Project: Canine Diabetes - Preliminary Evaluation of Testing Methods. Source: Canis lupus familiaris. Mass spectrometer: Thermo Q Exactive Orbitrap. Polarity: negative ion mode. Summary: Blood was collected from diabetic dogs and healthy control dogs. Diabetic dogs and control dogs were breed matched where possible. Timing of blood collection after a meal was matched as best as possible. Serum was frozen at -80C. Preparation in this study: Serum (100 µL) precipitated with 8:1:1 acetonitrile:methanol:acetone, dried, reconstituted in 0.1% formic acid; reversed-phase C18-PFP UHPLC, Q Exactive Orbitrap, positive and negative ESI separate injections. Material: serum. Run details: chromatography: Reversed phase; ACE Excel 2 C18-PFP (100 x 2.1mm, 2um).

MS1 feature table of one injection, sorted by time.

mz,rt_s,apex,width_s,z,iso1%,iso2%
144.8695,47,1.2e5,4,-,-,-
121.0506,47,1.0e5,4,-,-,-
204.9053,47,9.2e4,2,-,-,-
335.0567,47,8.4e4,3,-,-,-
188.0314,48,3.9e5,2,-,-,-
266.9812,48,3.9e5,3,-,-,-
225.0253,48,3.6e5,3,-,-,-
296.0619,48,3.4e5,3,-,-,-
140.0101,48,2.9e5,3,-,-,-
213.9849,48,2.5e5,4,-,-,-
156.0293,48,2.4e5,3,-,-,-
112.0153,48,1.8e5,3,-,-,-
119.9471,48,1.8e5,3,-,-,-
155.0213,48,1.7e5,3,-,-,-
431.1036,48,1.6e5,3,-,-,-
166.0283,48,1.6e5,5,-,-,-
111.0197,48,1.1e5,3,-,-,-
398.0939,48,7.7e4,3,-,-,-
202.9694,48,7.4e4,11,-,-,-
252.9690,48,6.0e4,2,-,-,-
154.9283,48,5.8e4,8,-,-,-
214.9963,49,3.7e5,2,-,-,-
102.0558,49,2.8e5,3,-,-,-
132.8680,49,2.1e5,11,-,-,-
300.0382,49,1.7e5,6,-,-,-
214.0390,49,1.5e5,4,-,-,-
153.0308,49,1.4e5,3,-,-,-
387.0409,49,6.2e4,3,-,-,-
148.0252,49,5.9e4,8,-,-,-
132.9464,49,5.5e4,8,-,-,-
153.9982,49,5.4e4,2,-,-,-
189.9994,49,4.7e4,9,-,-,-
126.9440,49,3.9e4,11,-,-,-
174.0460,50,3.4e5,2,-,-,-
235.0096,50,2.7e5,4,-,-,-
84.9508,50,2.2e5,5,-,-,-
184.0745,50,2.2e5,3,-,-,-
189.0881,50,2.0e5,4,-,-,-
310.0775,50,1.1e5,5,-,-,-
297.0465,50,9.0e4,3,-,-,-
115.9989,50,6.4e4,13,-,-,-
176.0201,50,5.8e4,5,-,-,-
302.9975,50,4.4e4,3,-,-,-
76.9584,50,4.2e4,6,-,-,-
240.9973,50,4.0e4,3,-,-,-
114.0197,50,3.8e5,4,-,-,-
369.0673,50,3.8e5,8,1,20,-
318.9918,50,3.0e5,4,-,-,-
194.1033,50,2.6e5,3,-,-,-
273.1205,50,2.5e5,3,-,-,-
253.0202,50,1.7e5,4,-,-,-
340.9738,50,1.3e5,5,-,-,-
131.0099,50,1.1e5,3,-,-,-
152.9864,50,9.7e4,4,-,-,-
286.9551,50,8.1e4,4,-,-,-
387.0781,50,6.7e4,4,-,-,-
632.2038,50,6.0e4,5,-,-,-
218.0071,50,5.8e4,3,-,-,-
137.9864,50,5.5e4,4,-,-,-
118.9517,50,5.0e4,8,-,-,-
127.0401,50,3.9e4,23,-,-,-
164.9272,51,3.5e5,9,-,-,-
203.0673,51,2.7e5,4,-,-,-
134.8655,51,1.9e5,12,-,-,-
114.0561,51,1.8e5,4,-,-,-
239.0410,51,1.8e5,3,-,-,-
178.8842,51,1.7e5,10,-,-,-
210.0078,51,1.6e5,4,-,-,-
304.9817,51,1.4e5,5,-,-,-
158.0458,51,1.3e5,4,-,-,-
171.0427,51,1.3e5,4,-,-,-
329.0727,51,1.2e5,4,-,-,-
166.9244,51,1.0e5,21,-,-,-
263.9816,51,1.0e5,3,-,-,-
190.0354,51,7.1e4,4,-,-,-
239.0772,51,7.0e4,5,-,-,-
200.0541,51,6.9e4,3,-,-,-
100.0400,51,6.8e4,5,-,-,-
258.9238,51,6.7e4,7,-,-,-
110.0247,51,6.4e4,23,-,-,-
249.9573,51,6.3e4,3,-,-,-
326.9637,51,6.2e4,4,-,-,-
136.8629,51,6.1e4,11,-,-,-
290.9673,51,5.8e4,4,-,-,-
334.9573,51,5.5e4,5,-,-,-
261.0424,51,5.2e4,3,-,-,-
280.9968,51,4.9e4,3,-,-,-
198.8885,51,4.6e4,5,-,-,-
296.9845,51,4.3e4,4,-,-,-
99.0197,51,3.9e4,8,-,-,-
104.0352,51,3.8e4,5,-,-,-
86.0243,51,3.7e4,6,-,-,-
216.0988,51,3.5e4,6,-,-,-
217.0827,51,3.3e4,4,-,-,-
123.9020,51,3.1e4,9,-,-,-
171.0773,51,2.9e4,4,-,-,-
233.0778,52,4.4e5,4,-,-,-
312.9425,52,3.2e5,9,-,-,-
182.0129,52,2.2e5,4,-,-,-
347.0747,52,1.4e5,6,-,-,-
